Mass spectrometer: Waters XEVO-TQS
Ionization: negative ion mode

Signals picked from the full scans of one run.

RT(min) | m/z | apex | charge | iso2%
9.41 | 230.312 | 4.0e6 | - | -
9.41 | 236.908 | 3.5e6 | - | -
9.41 | 236.587 | 3.4e6 | - | -
9.45 | 232.361 | 9.2e6 | - | -
9.45 | 232.297 | 8.9e6 | - | -
9.45 | 234.474 | 8.4e6 | - | -
9.45 | 230.824 | 6.6e6 | - | -
9.45 | 234.602 | 6.5e6 | - | -
9.45 | 230.760 | 5.7e6 | - | -
9.45 | 236.716 | 4.5e6 | - | -
9.45 | 231.081 | 4.4e6 | - | -
9.45 | 236.972 | 4.2e6 | - | -
9.45 | 236.780 | 3.6e6 | - | -
9.45 | 237.100 | 3.1e6 | - | -
9.45 | 236.844 | 2.7e6 | - | -
9.52 | 62.211 | 2.8e6 | - | -
9.52 | 164.932 | 1.4e6 | - | -
9.52 | 164.612 | 1.4e6 | - | -
9.55 | 238.893 | 2.6e6 | - | -
9.55 | 238.765 | 1.9e6 | - | -
9.58 | 61.699 | 2.8e6 | - | -
9.58 | 238.701 | 2.3e6 | - | -
9.62 | 61.186 | 1.2e6 | - | -
9.69 | 62.147 | 4.0e6 | - | -
9.69 | 191.187 | 2.9e6 | - | -
9.69 | 218.914 | 1.2e6 | - | -
9.72 | 239.149 | 1.0e6 | - | -
9.75 | 62.339 | 1.2e6 | - | -
9.79 | 255.285 | 1.1e6 | - | -
9.79 | 254.965 | 1.1e6 | - | -
9.79 | 296.970 | 8.8e5 | - | -
